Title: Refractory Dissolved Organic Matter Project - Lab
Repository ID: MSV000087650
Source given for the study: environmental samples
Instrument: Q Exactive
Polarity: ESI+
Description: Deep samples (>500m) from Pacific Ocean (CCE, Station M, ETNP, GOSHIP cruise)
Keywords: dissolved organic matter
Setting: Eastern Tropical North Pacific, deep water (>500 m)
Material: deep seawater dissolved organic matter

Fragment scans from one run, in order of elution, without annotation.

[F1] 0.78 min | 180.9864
• 61.0102 → 145
• 135.0798 → 83
• 157.0104 → 377
• 158.0158 → 96
• 166.9705 → 312
• 166.9947 → 386
• 168.9736 → 1000
• 171.0259 → 337
• 174.9839 → 97
• 180.9860 → 372

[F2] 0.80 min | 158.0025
• 97.0069 → 182
• 106.9913 → 266
• 125.0018 → 1000
• 130.0072 → 41
• 148.0178 → 45
• 158.0021 → 93

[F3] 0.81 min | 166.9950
• 61.0110 → 29
• 138.9996 → 62
• 141.0155 → 104
• 149.0957 → 24
• 157.0104 → 1000
• 158.9895 → 39
• 166.9947 → 559

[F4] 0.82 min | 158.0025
• 97.0071 → 181
• 106.9914 → 252
• 125.0020 → 1000
• 130.0074 → 41
• 148.0180 → 47
• 158.0023 → 95

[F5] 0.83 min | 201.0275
• 125.0019 → 54
• 149.0017 → 50
• 163.0477 → 50
• 167.0130 → 16
• 173.0322 → 538
• 191.0427 → 751
• 201.0270 → 1000

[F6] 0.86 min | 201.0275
• 66.0424 → 15
• 125.0023 → 56
• 149.0018 → 56
• 163.0482 → 53
• 173.0323 → 504
• 173.0953 → 21
• 177.0330 → 15
• 177.0692 → 40
• 191.0429 → 720
• 201.0272 → 1000

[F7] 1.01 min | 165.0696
• 123.0799 → 10
• 137.0587 → 15
• 137.0956 → 11
• 141.0650 → 9
• 147.0797 → 16
• 161.9707 → 5
• 165.0691 → 1000

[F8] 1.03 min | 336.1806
• 248.0923 → 166
• 263.1027 → 150
• 277.1179 → 233
• 291.0977 → 445
• 291.1334 → 223
• 292.1207 → 192
• 305.1130 → 156
• 319.0927 → 684
• 319.1293 → 1000
• 320.1153 → 193

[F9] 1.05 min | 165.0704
• 105.0693 → 7
• 119.0845 → 11
• 123.0437 → 9
• 123.0795 → 16
• 125.8739 → 8
• 137.0585 → 15
• 137.0955 → 17
• 147.0802 → 18
• 165.0689 → 1000

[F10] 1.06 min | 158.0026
• 97.0071 → 182
• 106.9915 → 252
• 125.0021 → 1000
• 130.0075 → 43
• 148.0181 → 51
• 158.0024 → 91

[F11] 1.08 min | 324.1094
• 265.1195 → 210
• 279.0993 → 505
• 279.1327 → 370
• 280.1179 → 251
• 289.1183 → 283
• 293.1118 → 205
• 293.1434 → 256
• 307.0926 → 604
• 307.1289 → 1000
• 308.1081 → 347

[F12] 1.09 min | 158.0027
• 97.0071 → 183
• 106.9915 → 249
• 125.0021 → 1000
• 130.0075 → 42
• 148.0181 → 58
• 158.0025 → 103

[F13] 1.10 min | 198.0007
• 77.0516 → 278
• 133.0404 → 314
• 152.0701 → 317
• 166.0850 → 1000
• 170.0585 → 305
• 175.0168 → 923
• 175.8574 → 278
• 183.9291 → 319
• 186.1302 → 301
• 192.9493 → 453

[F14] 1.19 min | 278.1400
• 106.0878 → 220
• 149.0222 → 1000
• 191.1066 → 377
• 205.0860 → 341
• 233.0945 → 447
• 235.1087 → 316
• 251.1063 → 487
• 261.0875 → 495
• 261.1254 → 961
• 262.1073 → 389

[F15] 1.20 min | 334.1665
• 73.9350 → 213
• 289.1186 → 637
• 289.1494 → 217
• 290.1042 → 250
• 291.1336 → 301
• 307.1290 → 331
• 317.0763 → 272
• 317.1137 → 1000
• 317.1478 → 472
• 318.0990 → 363

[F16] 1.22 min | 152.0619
• 107.9589 → 8
• 108.9790 → 6
• 110.0596 → 20
• 124.0382 → 5
• 124.0748 → 13
• 129.0193 → 9
• 152.0612 → 1000

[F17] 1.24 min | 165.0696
• 106.8576 → 5
• 119.0846 → 13
• 123.0796 → 15
• 127.1078 → 5
• 137.0588 → 10
• 137.0949 → 15
• 142.9681 → 5
• 147.0793 → 14
• 165.0689 → 1000

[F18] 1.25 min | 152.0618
• 110.0593 → 22
• 124.0755 → 9
• 134.0600 → 10
• 152.0613 → 1000

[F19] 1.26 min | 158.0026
• 97.0070 → 183
• 106.9914 → 230
• 125.0019 → 1000
• 130.0074 → 41
• 148.0180 → 53
• 158.0022 → 91

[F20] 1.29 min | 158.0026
• 97.0071 → 180
• 106.9915 → 226
• 125.0020 → 1000
• 130.0075 → 43
• 148.0181 → 62
• 158.0024 → 98

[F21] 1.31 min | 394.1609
• 149.0238 → 251
• 285.0902 → 217
• 317.1150 → 191
• 331.1257 → 270
• 349.1023 → 503
• 349.1421 → 333
• 359.0837 → 278
• 359.1245 → 311
• 377.0993 → 759
• 377.1317 → 1000

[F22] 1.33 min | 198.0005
• 127.9698 → 185
• 128.9826 → 183
• 164.9382 → 181
• 166.0488 → 177
• 166.0855 → 1000
• 170.0588 → 271
• 172.1099 → 182
• 175.0173 → 282
• 182.7993 → 173
• 186.1274 → 174

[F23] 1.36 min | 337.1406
• 263.1012 → 35
• 277.1162 → 30
• 291.1002 → 72
• 291.1317 → 61
• 292.1170 → 33
• 293.1127 → 30
• 305.1123 → 30
• 319.0906 → 86
• 319.1273 → 127
• 337.1394 → 1000

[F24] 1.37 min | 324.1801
• 262.1063 → 161
• 279.0998 → 334
• 279.1333 → 391
• 280.1156 → 223
• 289.1175 → 246
• 290.1006 → 171
• 293.1107 → 148
• 307.0919 → 505
• 307.1283 → 1000
• 308.1115 → 359

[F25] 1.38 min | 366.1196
• 303.0981 → 295
• 305.1110 → 168
• 321.1080 → 696
• 321.1449 → 231
• 322.1301 → 191
• 331.0925 → 204
• 335.0851 → 170
• 349.1029 → 1000
• 349.1399 → 655
• 350.0885 → 174

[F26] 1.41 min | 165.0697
• 90.0751 → 6
• 109.0639 → 8
• 109.1009 → 8
• 119.0849 → 11
• 123.0799 → 15
• 137.0590 → 14
• 137.0695 → 6
• 137.0955 → 15
• 141.9784 → 9
• 165.0690 → 1000

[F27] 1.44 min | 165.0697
• 110.0587 → 7
• 119.0845 → 7
• 123.0793 → 18
• 137.0585 → 15
• 137.0943 → 11
• 141.9777 → 8
• 147.0421 → 9
• 147.0790 → 14
• 165.0691 → 1000

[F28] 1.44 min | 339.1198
• 275.0999 → 59
• 276.0853 → 55
• 277.1170 → 66
• 293.1125 → 227
• 294.0957 → 67
• 303.0952 → 66
• 321.1069 → 342
• 321.1442 → 133
• 322.0899 → 86
• 339.1176 → 1000

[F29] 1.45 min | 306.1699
• 247.1048 → 249
• 261.1248 → 377
• 262.1063 → 206
• 263.1375 → 178
• 275.1016 → 147
• 279.1320 → 282
• 289.0803 → 170
• 289.1160 → 1000
• 289.1482 → 165
• 290.1017 → 223

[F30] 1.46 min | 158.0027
• 97.0071 → 181
• 106.9914 → 224
• 125.0020 → 1000
• 130.0074 → 46
• 143.0126 → 22
• 148.0180 → 61
• 158.0023 → 96

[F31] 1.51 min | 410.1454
• 333.1107 → 240
• 347.1240 → 308
• 348.1114 → 242
• 351.1157 → 443
• 365.1328 → 521
• 375.1212 → 345
• 379.1158 → 185
• 393.0898 → 317
• 393.1318 → 1000
• 393.1687 → 221

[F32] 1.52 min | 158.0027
• 97.0070 → 178
• 106.9913 → 215
• 125.0019 → 1000
• 130.0073 → 48
• 148.0179 → 68
• 158.0022 → 97

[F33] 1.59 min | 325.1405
• 220.0956 → 31
• 261.1222 → 35
• 279.0965 → 90
• 279.1322 → 107
• 280.1166 → 69
• 289.1166 → 48
• 307.0916 → 89
• 307.1280 → 230
• 308.1114 → 50
• 325.1400 → 1000

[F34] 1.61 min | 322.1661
• 234.1121 → 135
• 263.1022 → 229
• 277.1182 → 585
• 278.1032 → 163
• 279.1343 → 167
• 291.0980 → 219
• 305.0789 → 154
• 305.1136 → 1000
• 305.1505 → 335
• 306.0940 → 256

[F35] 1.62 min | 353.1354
• 289.1147 → 76
• 293.1112 → 77
• 307.1278 → 131
• 317.1123 → 79
• 321.1076 → 61
• 335.0867 → 122
• 335.1230 → 355
• 335.1598 → 69
• 336.1046 → 102
• 353.1342 → 1000

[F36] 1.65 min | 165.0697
• 86.0693 → 6
• 119.0846 → 10
• 123.0797 → 8
• 137.0598 → 17
• 137.0945 → 11
• 141.0644 → 7
• 147.0791 → 9
• 165.0690 → 1000

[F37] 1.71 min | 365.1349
• 301.1156 → 51
• 319.0902 → 81
• 319.1274 → 121
• 329.1110 → 56
• 333.1067 → 54
• 347.0833 → 51
• 347.1234 → 247
• 347.1586 → 52
• 348.1048 → 54
• 365.1337 → 1000

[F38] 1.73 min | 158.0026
• 97.0070 → 171
• 106.9914 → 219
• 125.0019 → 1000
• 130.0074 → 41
• 148.0179 → 52
• 158.0022 → 92

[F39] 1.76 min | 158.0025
• 97.0070 → 172
• 106.9914 → 205
• 125.0020 → 1000
• 130.0074 → 44
• 143.0126 → 20
• 148.0179 → 61
• 158.0023 → 98

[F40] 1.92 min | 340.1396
• 277.1173 → 209
• 281.1141 → 203
• 295.0941 → 191
• 295.1283 → 399
• 296.1118 → 272
• 305.1123 → 355
• 306.0939 → 138
• 323.1240 → 1000
• 323.1612 → 310
• 324.1073 → 210

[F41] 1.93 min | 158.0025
• 97.0070 → 191
• 106.9914 → 205
• 125.0019 → 1000
• 130.0074 → 42
• 148.0180 → 56
• 158.0022 → 89

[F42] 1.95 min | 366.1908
• 303.0954 → 196
• 307.0926 → 167
• 321.1086 → 518
• 321.1449 → 330
• 331.0926 → 227
• 331.1302 → 271
• 335.1214 → 210
• 349.1037 → 792
• 349.1412 → 1000
• 350.1260 → 219

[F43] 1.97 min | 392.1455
• 319.1309 → 163
• 329.1111 → 194
• 333.1050 → 255
• 347.1248 → 549
• 357.1074 → 262
• 357.1460 → 160
• 361.1011 → 227
• 365.1367 → 189
• 375.1196 → 1000
• 375.1565 → 526

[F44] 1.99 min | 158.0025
• 97.0070 → 183
• 106.9914 → 221
• 125.0020 → 1000
• 130.0075 → 39
• 143.0125 → 21
• 148.0181 → 55
• 158.0022 → 90

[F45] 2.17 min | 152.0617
• 110.0597 → 8
• 124.0754 → 8
• 152.0612 → 1000

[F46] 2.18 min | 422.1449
• 345.1057 → 225
• 359.1200 → 398
• 361.1376 → 232
• 363.1157 → 337
• 377.1346 → 595
• 387.1125 → 392
• 391.1133 → 332
• 391.1555 → 195
• 405.1249 → 1000
• 405.1736 → 342

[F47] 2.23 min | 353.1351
• 289.1200 → 73
• 293.1144 → 64
• 307.1276 → 136
• 317.1113 → 71
• 321.1069 → 79
• 335.0866 → 65
• 335.1226 → 324
• 335.1607 → 77
• 336.1044 → 54
• 353.1334 → 1000

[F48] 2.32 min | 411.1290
• 333.1047 → 174
• 347.1220 → 282
• 351.1180 → 234
• 361.1022 → 186
• 365.1351 → 354
• 375.1175 → 396
• 379.1137 → 296
• 393.1279 → 786
• 393.1678 → 358
• 411.1307 → 1000

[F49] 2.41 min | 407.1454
• 329.1113 → 73
• 343.1276 → 99
• 347.1201 → 111
• 361.1407 → 177
• 362.1227 → 66
• 371.1212 → 90
• 375.1159 → 112
• 389.1363 → 291
• 389.1788 → 85
• 407.1451 → 1000

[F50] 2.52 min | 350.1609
• 277.1170 → 180
• 291.0987 → 221
• 291.1304 → 185
• 305.1112 → 522
• 305.1485 → 290
• 319.0915 → 231
• 319.1282 → 380
• 333.1068 → 647
• 333.1438 → 1000
• 334.1284 → 188

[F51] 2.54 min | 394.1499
• 317.1148 → 193
• 321.1074 → 203
• 331.1269 → 217
• 335.1262 → 313
• 345.1085 → 197
• 349.1401 → 476
• 359.1245 → 283
• 363.1209 → 441
• 377.1359 → 1000
• 377.1735 → 331

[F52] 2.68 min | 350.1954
• 291.0988 → 174
• 291.1351 → 227
• 305.1137 → 405
• 305.1511 → 281
• 319.0949 → 250
• 319.1308 → 399
• 333.1089 → 692
• 333.1464 → 1000
• 334.1323 → 195
• 350.1976 → 405

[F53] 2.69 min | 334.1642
• 288.0855 → 19
• 288.1257 → 31
• 289.1177 → 19
• 302.1113 → 15
• 306.1330 → 22
• 316.0840 → 15
• 316.1227 → 52
• 316.1589 → 31
• 317.1151 → 18
• 334.1673 → 1000

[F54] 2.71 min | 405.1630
• 126.0656 → 40
• 146.0807 → 39
• 154.0605 → 89
• 196.0711 → 36
• 238.0814 → 48
• 256.0919 → 81
• 286.1022 → 1000
• 387.1137 → 41
• 387.1548 → 47
• 405.1650 → 620

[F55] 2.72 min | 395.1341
• 317.1116 → 204
• 331.1255 → 255
• 335.1228 → 362
• 345.1079 → 207
• 349.1396 → 540
• 350.1211 → 199
• 359.1198 → 223
• 363.1198 → 503
• 377.1341 → 1000
• 377.1721 → 374

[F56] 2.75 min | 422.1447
• 345.1078 → 348
• 359.1199 → 388
• 363.1176 → 349
• 373.1026 → 315
• 377.1317 → 581
• 387.1115 → 291
• 391.1067 → 424
• 391.1536 → 366
• 405.1241 → 1000
• 405.1714 → 663

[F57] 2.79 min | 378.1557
• 305.1125 → 209
• 319.1288 → 369
• 333.1065 → 258
• 333.1440 → 414
• 343.1277 → 230
• 347.1249 → 479
• 361.1004 → 293
• 361.1402 → 1000
• 361.1774 → 193
• 378.1579 → 336

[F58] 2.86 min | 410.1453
• 333.1082 → 357
• 347.1185 → 473
• 351.1164 → 437
• 361.1034 → 325
• 365.1338 → 586
• 375.1138 → 442
• 379.1087 → 513
• 379.1525 → 469
• 393.1244 → 1000
• 393.1709 → 619

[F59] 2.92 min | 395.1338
• 317.1125 → 295
• 321.1074 → 239
• 331.1255 → 298
• 335.1243 → 417
• 345.1094 → 249
• 349.1396 → 518
• 359.1227 → 247
• 363.1196 → 691
• 377.1350 → 1000
• 377.1730 → 435

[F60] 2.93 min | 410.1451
• 333.1051 → 426
• 347.1177 → 304
• 351.1168 → 494
• 351.1540 → 277
• 361.1006 → 390
• 365.1334 → 549
• 379.1117 → 563
• 379.1514 → 440
• 393.1253 → 1000
• 393.1685 → 645

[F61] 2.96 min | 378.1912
• 319.1288 → 178
• 333.1048 → 86
• 333.1439 → 203
• 334.1282 → 98
• 343.1272 → 104
• 347.1248 → 253
• 361.0996 → 103
• 361.1402 → 496
• 361.1769 → 119
• 378.1917 → 1000

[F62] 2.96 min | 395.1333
• 317.1096 → 240
• 331.1218 → 275
• 335.1223 → 404
• 345.1072 → 243
• 349.1369 → 540
• 359.1201 → 274
• 363.1178 → 678
• 363.1554 → 273
• 377.1322 → 1000
• 377.1714 → 415

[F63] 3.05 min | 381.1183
• 307.1273 → 145
• 321.1095 → 118
• 335.1252 → 199
• 335.1568 → 159
• 349.1013 → 238
• 349.1389 → 328
• 363.1213 → 389
• 363.1546 → 457
• 364.1389 → 123
• 381.1216 → 1000

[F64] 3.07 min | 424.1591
• 347.1225 → 509
• 351.1191 → 340
• 361.1371 → 441
• 365.1339 → 578
• 375.1170 → 399
• 379.1516 → 482
• 389.1335 → 376
• 393.1266 → 806
• 407.1424 → 1000
• 407.1924 → 361

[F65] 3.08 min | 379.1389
• 301.1199 → 173
• 305.1132 → 183
• 319.1292 → 365
• 333.1067 → 190
• 333.1439 → 464
• 343.1265 → 210
• 347.1248 → 548
• 347.1618 → 180
• 361.1405 → 1000
• 361.1777 → 309

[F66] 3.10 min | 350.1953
• 291.0965 → 191
• 291.1321 → 318
• 305.1098 → 235
• 305.1465 → 308
• 319.0919 → 205
• 319.1284 → 652
• 333.1057 → 369
• 333.1432 → 1000
• 334.1256 → 256
• 350.1960 → 885

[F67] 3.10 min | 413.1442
• 335.1262 → 750
• 339.1220 → 409
• 349.1410 → 614
• 350.1234 → 394
• 353.1398 → 610
• 363.1208 → 439
• 367.1543 → 636
• 377.1354 → 529
• 381.1307 → 874
• 395.1489 → 1000

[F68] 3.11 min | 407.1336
• 329.1129 → 297
• 333.1404 → 212
• 343.1238 → 222
• 347.1235 → 439
• 361.1371 → 591
• 371.1194 → 230
• 375.1164 → 443
• 375.1556 → 356
• 389.1345 → 1000
• 389.1749 → 470

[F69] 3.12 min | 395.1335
• 317.1067 → 296
• 331.1238 → 252
• 335.1223 → 459
• 345.1054 → 247
• 349.1357 → 531
• 359.1198 → 248
• 363.1171 → 717
• 363.1550 → 375
• 377.1320 → 1000
• 377.1716 → 390

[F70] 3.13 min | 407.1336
• 329.1091 → 83
• 343.1216 → 82
• 347.1240 → 141
• 361.1371 → 167
• 371.1157 → 72
• 375.1194 → 175
• 375.1567 → 99
• 389.1336 → 318
• 389.1734 → 218
• 407.1374 → 1000

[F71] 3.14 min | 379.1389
• 305.1115 → 170
• 319.1274 → 385
• 333.1431 → 414
• 334.1269 → 206
• 343.1245 → 165
• 347.1233 → 683
• 347.1605 → 175
• 361.0995 → 181
• 361.1388 → 1000
• 361.1763 → 277

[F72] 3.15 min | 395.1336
• 317.1092 → 379
• 331.1266 → 343
• 335.1241 → 481
• 345.1086 → 325
• 349.1397 → 654
• 359.1192 → 251
• 363.1203 → 815
• 363.1571 → 404
• 377.1345 → 1000
• 377.1730 → 590

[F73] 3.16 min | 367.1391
• 289.1169 → 190
• 293.1111 → 207
• 303.1262 → 240
• 307.1277 → 419
• 317.1119 → 225
• 321.1421 → 438
• 335.1234 → 772
• 349.1379 → 1000
• 349.1764 → 274
• 350.1226 → 193

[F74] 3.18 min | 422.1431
• 345.1067 → 390
• 363.1151 → 475
• 363.1553 → 370
• 373.1393 → 348
• 377.1319 → 633
• 377.1725 → 356
• 391.1109 → 545
• 391.1516 → 778
• 405.1204 → 1000
• 405.1705 → 886

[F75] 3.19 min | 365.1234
• 259.0926 → 222
• 291.0990 → 223
• 301.1084 → 243
• 305.1116 → 478
• 305.1486 → 242
• 319.1275 → 509
• 333.1075 → 647
• 333.1443 → 445
• 347.1254 → 1000
• 347.1548 → 849

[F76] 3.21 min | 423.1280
• 345.1029 → 164
• 349.1389 → 116
• 359.1154 → 124
• 363.1147 → 195
• 377.1308 → 204
• 391.1086 → 210
• 391.1496 → 204
• 405.1197 → 300
• 405.1703 → 277
• 423.1260 → 1000

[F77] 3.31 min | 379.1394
• 319.1278 → 424
• 329.1127 → 167
• 333.1015 → 162
• 333.1437 → 457
• 343.1259 → 177
• 347.1247 → 738
• 347.1608 → 221
• 361.1400 → 1000
• 361.1772 → 354
• 362.1206 → 171

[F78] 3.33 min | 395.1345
• 317.1106 → 156
• 331.1233 → 113
• 335.1239 → 200
• 349.1399 → 253
• 359.1161 → 96
• 363.1196 → 325
• 363.1576 → 195
• 377.1341 → 356
• 377.1732 → 221
• 395.1398 → 1000

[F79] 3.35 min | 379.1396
• 315.1287 → 203
• 319.1280 → 510
• 329.1128 → 191
• 333.1426 → 508
• 334.1281 → 190
• 347.1237 → 746
• 347.1612 → 246
• 351.1576 → 181
• 361.1385 → 1000
• 361.1760 → 355

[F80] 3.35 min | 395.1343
• 317.1086 → 143
• 331.1214 → 123
• 335.1210 → 222
• 345.1094 → 104
• 349.1358 → 238
• 363.1168 → 306
• 363.1550 → 189
• 377.1324 → 363
• 377.1721 → 251
• 395.1376 → 1000

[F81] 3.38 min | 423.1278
• 345.1411 → 96
• 349.1373 → 107
• 363.1148 → 145
• 377.1301 → 141
• 377.1711 → 96
• 391.1105 → 122
• 391.1499 → 273
• 405.1199 → 196
• 405.1681 → 292
• 423.1249 → 1000

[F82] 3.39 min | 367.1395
• 289.1153 → 253
• 293.1133 → 316
• 307.1284 → 389
• 317.1140 → 361
• 321.1430 → 514
• 322.1289 → 255
• 335.1249 → 914
• 335.1609 → 249
• 349.1394 → 1000
• 349.1781 → 363

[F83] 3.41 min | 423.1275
• 345.1078 → 96
• 349.1404 → 92
• 359.1161 → 94
• 363.1557 → 114
• 377.1306 → 122
• 387.1534 → 98
• 391.1507 → 228
• 405.1176 → 181
• 405.1688 → 225
• 423.1245 → 1000

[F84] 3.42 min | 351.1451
• 277.1162 → 214
• 287.1258 → 213
• 291.0953 → 196
• 291.1320 → 362
• 305.1480 → 405
• 306.1310 → 190
• 319.1283 → 794
• 333.1042 → 345
• 333.1429 → 1000
• 334.1273 → 309

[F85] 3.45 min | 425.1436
• 347.1240 → 270
• 351.1569 → 219
• 365.1352 → 275
• 375.1195 → 218
• 379.1511 → 217
• 393.1275 → 317
• 393.1690 → 160
• 407.1400 → 402
• 407.1921 → 213
• 425.1439 → 1000

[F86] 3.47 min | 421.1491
• 343.1246 → 91
• 347.1238 → 86
• 357.1385 → 82
• 361.1398 → 131
• 375.1554 → 177
• 389.1362 → 205
• 389.1736 → 75
• 403.1475 → 317
• 403.1888 → 74
• 421.1535 → 1000

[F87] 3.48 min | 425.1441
• 348.1101 → 683
• 362.1261 → 638
• 366.1170 → 437
• 376.0994 → 562
• 376.1376 → 477
• 390.1564 → 564
• 394.1052 → 564
• 394.1520 → 808
• 408.1311 → 715
• 408.1682 → 1000

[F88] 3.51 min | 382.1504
• 305.1147 → 384
• 323.1247 → 509
• 333.1085 → 418
• 337.1411 → 544
• 347.1170 → 306
• 351.1195 → 838
• 351.1569 → 547
• 365.1351 → 1000
• 365.1760 → 576
• 382.1535 → 415

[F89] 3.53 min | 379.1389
• 301.1154 → 292
• 315.1242 → 295
• 319.1265 → 432
• 329.1142 → 238
• 333.1418 → 526
• 334.1278 → 229
• 347.1240 → 866
• 347.1609 → 373
• 361.1371 → 1000
• 361.1768 → 436

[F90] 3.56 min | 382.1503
• 305.1123 → 428
• 309.1121 → 344
• 319.1202 → 364
• 323.1251 → 673
• 333.1078 → 364
• 337.1418 → 688
• 351.1207 → 922
• 351.1572 → 435
• 365.1335 → 1000
• 365.1739 → 651

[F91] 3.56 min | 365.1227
• 259.0934 → 268
• 291.1323 → 319
• 305.1125 → 511
• 305.1479 → 345
• 319.1241 → 521
• 333.1075 → 554
• 333.1447 → 855
• 347.1208 → 727
• 347.1604 → 1000
• 348.1418 → 264

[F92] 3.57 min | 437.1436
• 359.1201 → 136
• 373.1332 → 108
• 377.1310 → 142
• 387.1163 → 93
• 391.1472 → 130
• 405.1236 → 240
• 405.1741 → 115
• 419.1357 → 229
• 419.1906 → 143
• 437.1452 → 1000

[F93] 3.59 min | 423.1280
• 349.1392 → 111
• 363.1554 → 137
• 373.1399 → 124
• 377.1278 → 111
• 377.1734 → 96
• 391.1125 → 112
• 391.1506 → 256
• 405.1175 → 162
• 405.1670 → 255
• 423.1226 → 1000

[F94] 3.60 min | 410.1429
• 333.1019 → 379
• 337.1385 → 380
• 351.1200 → 584
• 351.1549 → 558
• 361.1392 → 500
• 365.1314 → 558
• 379.1132 → 472
• 379.1523 → 1000
• 393.1224 → 619
• 393.1698 → 990

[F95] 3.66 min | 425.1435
• 347.1225 → 144
• 351.1567 → 529
• 365.1354 → 224
• 375.1183 → 152
• 379.1502 → 172
• 393.1263 → 268
• 393.1746 → 198
• 407.1414 → 317
• 407.1917 → 174
• 425.1434 → 1000

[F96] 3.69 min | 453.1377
• 361.1404 → 524
• 375.1143 → 487
• 375.1583 → 469
• 379.1547 → 472
• 393.1236 → 701
• 403.1513 → 549
• 421.1155 → 597
• 421.1661 → 758
• 435.1365 → 1000
• 435.1826 → 999

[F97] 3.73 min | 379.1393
• 273.1093 → 281
• 301.1077 → 269
• 305.1118 → 236
• 315.1259 → 297
• 319.1263 → 496
• 333.1406 → 444
• 347.1236 → 797
• 347.1612 → 410
• 361.1372 → 1000
• 361.1766 → 451

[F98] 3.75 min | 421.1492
• 343.1246 → 475
• 347.1221 → 366
• 357.1372 → 320
• 361.1382 → 761
• 371.1207 → 305
• 375.1524 → 742
• 389.1339 → 907
• 389.1775 → 300
• 403.1453 → 1000
• 403.1944 → 463

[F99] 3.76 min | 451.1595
• 373.1379 → 145
• 377.1336 → 99
• 387.1544 → 99
• 391.1503 → 107
• 401.1315 → 86
• 405.1680 → 130
• 419.1446 → 203
• 419.1927 → 81
• 433.1568 → 210
• 451.1657 → 1000

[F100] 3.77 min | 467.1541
• 371.1202 → 68
• 389.1296 → 130
• 393.1267 → 84
• 407.1423 → 91
• 417.1236 → 113
• 421.1595 → 87
• 435.1344 → 186
• 449.1461 → 186
• 449.1956 → 74
• 467.1536 → 1000
